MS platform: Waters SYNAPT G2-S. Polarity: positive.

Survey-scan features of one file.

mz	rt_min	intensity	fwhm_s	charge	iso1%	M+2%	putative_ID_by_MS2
192.942	0.60	5.9e2	7	-	-	-
170.972	0.64	4.6e2	31	-	-	-
192.155	0.95	4.8e2	12	-	-	-
230.887	1.05	7.4e2	13	-	-	-
141.977	1.05	5.0e2	7	-	-	-
162.107	1.23	9.7e3	7	-	-	-
103.032	1.23	5.8e2	7	-	-	-
131.923	1.32	2.4e3	6	-	-	-
133.920	1.32	8.3e2	6	-	-	-
191.936	1.65	7.2e2	22	-	-	-
202.176	1.76	5.9e2	5	-	-	-
137.981	1.83	9.3e2	44	-	-	-
200.141	1.94	4.8e2	19	-	-	-
230.887	1.94	4.7e2	19	-	-	-
139.982	2.08	5.6e2	47	-	-	-
191.935	2.12	6.2e2	10	-	-	-
170.974	2.34	4.7e2	16	-	-	-
137.981	2.46	6.4e2	11	-	-	-
127.973	2.60	4.9e2	9	-	-	-
218.135	2.83	8.2e2	5	-	-	-
170.972	2.88	6.5e2	30	-	-	-
137.981	2.90	6.5e2	52	-	-	-
280.098	2.95	8.5e2	11	-	-	-
200.141	2.95	5.2e2	20	-	-	-
191.936	3.04	6.4e2	6	-	-	-
137.957	3.04	5.1e2	5	-	-	-
191.936	3.24	6.6e2	14	-	-	-
194.114	3.52	4.9e2	8	-	-	-
214.916	3.55	4.7e2	6	-	-	-
170.972	3.67	6.4e2	11	-	-	-
182.957	3.68	4.6e2	4	-	-	-
170.971	3.74	4.9e2	3	-	-	-
170.972	3.88	4.8e2	9	-	-	-
194.113	4.02	5.3e2	16	-	-	-
194.113	4.24	7.2e2	15	1	15	-
104.002	4.25	5.2e2	3	-	-	-
173.073	4.36	8.4e2	15	-	-	-
170.973	4.37	4.7e2	8	-	-	-
194.112	4.46	4.9e2	7	-	-	-
156.036	4.47	4.6e2	4	-	-	-
301.075	4.54	4.6e2	2	-	-	-
137.981	4.59	1.1e3	25	-	-	-
204.155	4.64	2.1e3	5	1	13	-
192.155	4.72	5.2e2	4	-	-	-
98.954	4.85	5.4e2	17	-	-	-
182.957	4.95	5.2e2	2	-	-	-
217.101	4.99	3.0e3	20	-	-	-
192.155	5.11	4.8e2	12	1	17	-
98.954	5.18	6.4e2	16	-	-	-
157.078	5.20	1.5e3	19	1	11	-
219.051	5.26	1.1e3	28	-	-	-
231.144	5.32	5.8e2	4	-	-	-
190.929	5.36	4.6e2	3	-	-	-
261.129	5.41	1.7e3	11	-	-	-
214.914	5.51	6.4e2	5	-	-	-
171.144	5.54	5.2e2	2	-	-	-
104.002	5.56	5.0e2	24	-	-	-
192.156	5.57	5.1e2	8	-	-	-
191.937	5.76	4.6e2	3	-	-	-
144.075	5.80	5.8e2	8	-	-	-
316.212	5.81	5.1e2	4	-	-	-
283.174	5.81	5.1e2	8	-	-	-
305.158	5.84	9.0e2	7	1	31	-
238.151	5.92	7.6e3	4	2	34	-
332.208	5.92	1.5e3	5	-	-	-
379.141	5.92	7.8e2	5	-	-	-
416.234	5.92	7.3e2	4	-	-	-
395.115	5.94	4.6e2	5	-	-	-
98.954	6.11	6.5e2	20	-	-	-
231.117	6.16	5.9e2	20	-	-	-
349.186	6.19	1.1e3	4	1	21	-
327.203	6.19	7.9e2	4	1	20	-
142.960	6.22	4.6e2	6	-	-	-
280.094	6.27	9.2e2	5	-	-	-
104.002	6.28	6.2e2	13	-	-	-
194.113	6.28	4.6e2	12	-	-	-
192.155	6.28	4.6e2	15	-	-	-
213.106	6.42	2.2e3	12	1	16	-
171.094	6.44	4.9e2	12	-	-	-
371.231	6.48	1.1e3	5	1	24	-
393.213	6.48	1.0e3	6	-	-	-
173.074	6.48	5.4e2	15	-	-	-
231.096	6.56	5.0e2	16	-	-	-
245.160	6.58	1.9e3	6	2	34	-
215.122	6.66	1.3e4	13	1	10	2
277.095	6.66	8.1e2	12	-	-	-
415.260	6.76	8.0e2	7	1	38	-
195.908	6.85	4.6e2	19	-	-	-
481.272	6.96	1.1e3	6	-	-	-
173.074	6.96	4.6e2	17	-	-	-
476.317	6.96	1.5e3	3	-	-	-
459.288	6.96	8.6e2	3	-	-	-
504.350	6.96	5.0e2	5	-	-	-
156.035	7.03	5.0e2	3	-	-	-
158.091	7.03	4.7e2	21	-	-	-
301.076	7.05	5.0e2	6	1	26	-
102.007	7.06	6.3e2	8	-	-	-
199.089	7.08	4.6e2	10	-	-	-
520.345	7.11	1.4e3	5	-	-	-
332.209	7.11	8.9e2	5	-	-	-
104.002	7.11	5.4e2	12	-	-	-
525.300	7.12	6.9e2	5	-	-	-
564.375	7.23	1.2e3	4	1	28	-
569.332	7.26	5.8e2	5	-	-	-
195.907	7.28	4.9e2	6	-	-	-
126.965	7.28	4.8e2	62	-	-	-
259.175	7.30	7.0e2	8	-	-	-
608.403	7.33	9.1e2	5	1	22	-
194.114	7.43	4.6e2	10	-	-	-
157.078	7.45	4.6e2	18	-	-	-
188.160	7.46	4.9e2	4	-	-	-
182.186	7.58	7.0e3	7	1	12	-
179.060	7.61	4.7e2	12	-	-	-
271.151	7.63	4.8e3	11	1	14	-
273.167	7.65	3.4e4	10	1	14	2
251.184	7.65	6.8e2	10	-	-	-
289.141	7.65	6.2e2	16	1	28	-
287.146	7.65	5.7e2	23	-	-	-
335.140	7.68	1.3e3	8	-	-	-
173.076	7.71	5.9e3	11	1	7	-
155.065	7.71	2.7e3	11	-	-	-
111.037	7.71	1.3e3	11	-	-	-
239.087	7.75	2.0e4	11	1	10	-
217.104	7.75	7.0e3	11	1	13	-
199.093	7.75	7.0e2	9	-	-	-
255.061	7.75	6.2e2	12	-	-	-
229.138	7.80	9.2e3	15	1	10	2
243.119	7.80	7.7e2	14	-	-	-
158.186	7.80	5.7e2	12	-	-	-
227.057	7.99	9.6e2	5	-	-	-
243.029	7.99	7.7e2	6	-	-	-
185.110	8.05	4.8e3	7	1	10	-
72.930	8.07	7.0e2	112	-	-	-
257.134	8.10	1.1e4	8	1	14	-
236.165	8.10	1.7e3	22	-	-	-
104.064	8.12	6.0e2	21	-	-	-
271.114	8.14	5.4e2	8	-	-	-
177.122	8.20	1.5e3	8	-	-	-
331.211	8.23	8.8e3	8	1	16	-
309.226	8.23	9.0e2	7	-	-	-
255.118	8.25	2.5e3	10	1	15	-
179.101	8.30	6.3e2	11	-	-	-
130.960	8.30	5.3e2	43	-	-	-
329.195	8.33	1.7e3	8	-	-	-
161.091	8.35	1.3e3	18	-	-	-
301.075	8.35	7.8e2	13	-	-	-
161.090	8.36	1.4e3	10	-	-	-
171.143	8.36	1.2e3	8	-	-	-
133.058	8.36	4.6e2	29	-	-	-
233.075	8.41	1.4e4	7	1	11	-
149.053	8.41	5.2e3	9	1	9	-
105.026	8.41	1.5e3	7	-	-	-
200.141	8.41	6.6e2	16	-	-	-
118.058	8.41	6.0e2	10	-	-	-
271.150	8.41	5.9e2	10	-	-	-
211.060	8.49	7.2e2	9	-	-	-
163.070	8.49	5.0e2	7	-	-	-
277.104	8.54	1.6e3	4	-	-	-
118.020	8.56	4.6e2	17	-	-	-
199.126	8.58	5.8e2	11	-	-	-
232.987	8.63	2.5e3	7	-	-	-
234.984	8.63	2.4e3	7	-	-	-
170.992	8.63	1.0e3	7	-	-	-
213.106	8.63	1.0e3	14	-	-	-
108.997	8.63	5.7e2	9	-	-	-
172.989	8.63	5.0e2	8	-	-	-
125.980	8.67	5.3e2	9	-	-	-
174.007	8.70	6.2e2	25	-	-	-
480.319	8.73	4.1e3	14	1	27	8
240.655	8.73	1.4e3	17	-	-	-
240.657	8.75	1.8e3	13	-	-	-
389.256	8.75	1.4e3	8	-	-	-
481.320	8.75	8.9e2	16	1	36	-
315.179	8.79	1.0e4	9	1	14	-
76.998	8.79	9.6e2	20	-	-	-
235.043	8.84	5.7e2	26	-	-	-
137.035	8.89	5.6e3	37	1	14	-
178.063	8.92	7.6e2	16	-	-	-
252.024	8.94	8.8e2	32	-	-	-
130.960	8.96	6.3e2	28	-	-	-
173.159	8.98	1.0e3	7	-	-	-
76.998	8.98	8.0e2	7	-	-	-
313.163	9.00	2.9e3	6	-	-	-
151.051	9.00	5.8e2	9	-	-	-
266.170	9.06	5.8e2	8	-	-	-
84.952	9.09	1.6e3	181	-	-	-
137.981	9.14	2.2e3	188	-	-	-
173.074	9.15	6.1e2	24	-	-	-
126.965	9.17	5.4e2	58	-	-	-
200.143	9.17	4.7e2	10	-	-	-
268.965	9.20	3.5e3	6	-	-	-
270.962	9.20	3.2e3	6	-	-	-
206.970	9.20	1.2e3	6	-	-	-
272.959	9.20	1.1e3	6	-	-	-
144.976	9.20	9.2e2	7	-	-	-
208.967	9.20	6.5e2	6	-	-	-
142.960	9.20	5.6e2	10	-	-	-
170.992	9.20	4.6e2	7	-	-	-
200.140	9.25	5.4e2	29	-	-	-
299.110	9.26	2.3e3	5	-	-	-
96.954	9.34	4.4e3	232	-	-	-
285.130	9.34	7.4e2	11	-	-	-
157.078	9.34	5.1e2	29	-	-	-
184.880	9.35	6.2e2	24	-	-	-
284.960	9.35	5.1e2	4	-	-	-
101.053	9.35	4.9e2	6	-	-	-
126.965	9.35	4.8e2	28	-	-	-
373.224	9.37	1.8e3	7	1	18	-
213.142	9.39	2.0e4	7	1	14	-
218.151	9.50	9.2e2	7	-	-	-
261.108	9.52	3.6e4	6	1	15	1
163.070	9.52	2.5e3	13	1	9	-
105.026	9.52	1.6e3	12	-	-	-
277.082	9.52	7.8e2	7	-	-	-
118.058	9.55	5.7e2	24	-	-	-
522.372	9.55	4.9e2	12	-	-	-
522.366	9.57	8.0e2	12	-	-	-
227.122	9.61	8.1e2	7	-	-	-
243.157	9.61	4.6e2	10	-	-	-
283.150	9.63	9.0e2	9	-	-	-
453.195	9.63	4.7e2	7	-	-	-
112.949	9.67	5.3e2	30	-	-	-
149.017	9.69	6.6e2	5	-	-	-
250.176	9.70	2.4e3	9	-	-	-
378.269	9.70	5.9e2	4	-	-	-
193.155	9.70	4.9e2	8	-	-	-
175.145	9.72	5.5e2	4	-	-	-
171.143	9.72	4.8e2	9	-	-	-
192.133	9.73	2.1e3	4	1	19	-
99.505	9.73	5.6e2	5	-	-	-
309.206	9.78	4.9e2	11	-	-	-
259.092	9.79	1.9e3	8	-	-	-
308.207	9.79	8.5e2	28	-	-	-
181.117	9.79	7.4e2	10	-	-	-
381.256	9.81	4.3e3	10	1	19	10
365.281	9.81	2.9e3	7	1	21	-	C19H38N2O3 [M+Na]+
337.211	9.81	5.5e2	10	-	-	-
297.217	9.81	5.2e2	9	-	-	-
240.229	9.84	4.6e3	6	-	-	-
343.298	9.84	1.6e3	7	-	-	-
381.147	9.84	5.6e2	10	-	-	-
249.183	9.92	2.0e3	9	1	15	-
289.177	9.92	1.8e3	9	-	-	-
305.151	9.92	9.1e2	4	-	-	-
200.233	9.92	5.1e2	6	-	-	-
272.221	9.94	3.1e4	6	2	32	-
158.149	9.94	5.3e3	6	1	9	-
484.373	9.94	2.4e3	6	-	-	-
244.261	9.94	2.4e3	6	1	7	-
242.683	9.94	1.8e3	6	-	-	-
144.095	9.94	1.6e3	5	-	-	-
381.180	9.94	6.5e2	8	-	-	-
381.190	9.94	5.6e2	13	-	-	-
102.085	9.94	5.3e2	5	-	-	-
365.208	9.97	2.1e3	8	1	18	-
325.214	9.97	1.7e3	9	1	23	-
195.133	9.97	5.5e2	7	-	-	-
225.146	10.00	7.0e2	8	-	-	-
214.249	10.02	2.1e3	9	-	-	-
288.289	10.04	5.1e3	6	-	-	-
230.245	10.04	2.3e3	8	-	-	-
172.165	10.04	2.2e3	8	-	-	-
611.268	10.04	1.0e3	8	-	-	-
627.238	10.04	9.6e2	8	-	-	-
244.262	10.09	3.0e3	12	-	-	-
271.187	10.09	2.9e3	8	-	-	-
228.266	10.09	2.4e3	7	-	-	-
425.144	10.13	3.6e4	6	1	24	10
409.169	10.13	2.0e4	6	1	20	5
387.185	10.13	6.5e3	6	1	23	-
105.063	10.13	3.6e3	10	-	-	-
219.135	10.13	6.1e2	7	-	-	-
299.184	10.16	1.8e3	6	-	-	-
255.155	10.16	1.7e3	12	-	-	-
171.132	10.16	1.1e3	5	-	-	-
413.272	10.19	6.2e2	8	-	-	-
373.190	10.22	1.3e3	6	-	-	-
257.117	10.22	1.0e3	4	-	-	-
397.170	10.22	5.2e2	11	-	-	-
213.886	10.22	5.0e2	15	-	-	-
395.173	10.23	1.4e3	9	-	-	-
411.148	10.23	1.1e3	9	1	27	47
312.329	10.30	4.8e2	17	-	-	-
281.102	10.30	4.7e2	15	-	-	-
245.077	10.32	6.9e3	6	1	12	-
149.017	10.32	5.8e3	6	1	12	-
163.033	10.32	1.0e3	6	-	-	-
307.132	10.32	7.7e2	7	-	-	-
121.021	10.32	7.7e2	6	-	-	-
293.245	10.32	6.4e2	11	-	-	-
161.091	10.32	5.8e2	24	-	-	-
209.150	10.34	8.4e2	9	-	-	-
97.962	10.37	1.4e3	75	-	-	-
299.183	10.37	1.2e3	9	-	-	-
269.171	10.37	1.1e3	7	-	-	-
267.155	10.37	6.0e2	11	-	-	-
351.259	10.37	5.7e2	21	-	-	-
239.089	10.38	7.7e2	11	-	-	-
249.183	10.38	7.7e2	15	-	-	-
229.140	10.38	7.1e2	14	-	-	-
171.133	10.38	5.9e2	7	-	-	-
213.145	10.38	4.6e2	8	-	-	-
376.263	10.41	1.2e4	6	1	27	-
348.993	10.41	4.1e3	7	-	-	-
350.990	10.41	3.8e3	7	-	-	-
174.987	10.41	3.6e3	7	-	-	-
250.998	10.41	3.6e3	7	-	-	-
98.977	10.41	3.6e3	7	-	-	-
460.203	10.41	2.4e3	9	1	29	-
398.247	10.41	2.2e3	5	-	-	-
252.995	10.41	1.9e3	7	-	-	-
329.007	10.41	1.8e3	7	-	-	-
327.009	10.41	1.8e3	6	-	-	-
785.307	10.41	1.7e3	7	1	45	17
769.332	10.41	1.4e3	7	1	29	-
414.223	10.41	7.0e2	5	-	-	-
301.079	10.41	6.0e2	13	-	-	-
366.965	10.41	5.6e2	6	-	-	-
331.004	10.41	5.2e2	7	-	-	-
419.180	10.41	4.8e2	7	-	-	-
350.257	10.44	1.9e3	27	-	-	-
476.178	10.44	1.8e3	6	-	-	-
176.984	10.44	1.3e3	7	-	-	-
352.988	10.44	1.1e3	7	-	-	-
173.074	10.47	7.2e2	16	-	-	-
99.506	10.47	5.5e2	13	-	-	-
252.122	10.52	1.3e3	9	1	16	-
184.880	10.52	6.0e2	38	-	-	-
345.206	10.52	4.8e2	13	-	-	-
537.221	10.54	5.6e2	6	-	-	-
214.123	10.56	2.9e3	6	-	-	-
236.166	10.56	4.9e2	15	-	-	-
215.122	10.60	1.3e3	7	-	-	-
272.293	10.60	7.0e2	5	-	-	-
349.108	10.60	5.7e2	4	-	-	-
181.118	10.60	5.1e2	3	-	-	-
413.144	10.60	4.7e2	14	-	-	-
425.157	10.60	4.7e2	3	-	-	-
278.096	10.60	4.7e2	5	-	-	-
280.096	10.62	1.2e3	49	-	-	-
285.203	10.62	1.0e3	6	-	-	-
535.347	10.62	8.7e2	4	2	46	-
507.209	10.62	7.0e2	9	-	-	-
329.232	10.63	2.1e3	7	1	25	-
194.113	10.63	1.3e3	9	-	-	-
523.187	10.63	8.1e2	6	-	-	-
268.262	10.67	2.0e3	7	-	-	-
409.289	10.67	1.8e3	6	1	35	-
393.313	10.67	1.1e3	7	-	-	-
141.953	10.67	7.1e2	12	-	-	-
372.315	10.69	1.2e5	6	1	19	-
304.300	10.69	2.7e3	6	-	-	-
258.278	10.69	1.4e3	7	-	-	-
313.237	10.69	7.9e2	10	-	-	-
335.222	10.69	5.4e2	8	-	-	-
119.079	10.69	4.6e2	11	-	-	-
209.186	10.77	1.9e3	9	1	26	-
243.882	10.77	5.0e2	78	-	-	-
213.181	10.79	6.9e2	4	-	-	-
344.316	10.79	4.8e2	8	-	-	-
377.170	10.81	9.9e2	6	-	-	-
99.505	10.81	7.4e2	22	-	-	-
235.166	10.81	6.3e2	15	-	-	-
241.175	10.82	1.5e3	5	-	-	-
399.152	10.82	7.6e2	5	-	-	-
239.159	10.84	1.4e3	5	-	-	-
219.171	10.84	5.0e2	9	-	-	-
177.123	10.84	5.0e2	12	-	-	-
434.311	10.85	2.2e3	9	1	25	37
338.344	10.85	4.8e2	83	-	-	-
285.203	10.87	6.9e3	7	1	15	-
301.177	10.87	1.5e3	7	-	-	-
329.232	10.87	8.3e2	7	-	-	-
198.180	10.87	4.7e2	10	-	-	-
337.237	10.90	2.6e3	10	1	19	-
293.209	10.90	2.0e3	9	1	17	-
398.332	10.90	1.2e3	8	-	-	-
327.215	10.90	1.0e3	7	-	-	-
353.212	10.90	9.6e2	10	-	-	-
182.957	10.90	6.6e2	24	-	-	-
163.034	10.90	5.1e2	8	-	-	-
141.952	10.95	8.5e2	26	-	-	-
191.175	10.95	8.1e2	12	-	-	-
135.110	10.95	7.9e2	19	-	-	-
507.234	10.95	6.6e2	10	-	-	-
253.213	10.95	6.3e2	10	-	-	-
87.998	10.95	5.1e2	18	-	-	-
523.205	10.95	5.0e2	13	-	-	-
386.332	10.98	1.9e5	9	1	22	3
186.181	10.98	2.8e3	15	1	10	-
408.315	10.98	1.7e3	9	-	-	-
285.094	10.98	1.6e3	10	-	-	-
424.289	10.98	1.2e3	10	-	-	-
327.254	10.98	1.2e3	9	-	-	-
365.210	10.98	7.6e2	12	-	-	-
381.265	10.98	6.9e2	12	-	-	-
453.219	10.98	5.1e2	12	-	-	-
337.107	11.01	3.6e4	7	1	17	2
149.054	11.01	7.3e3	7	-	-	-
353.082	11.01	4.7e3	6	-	-	-
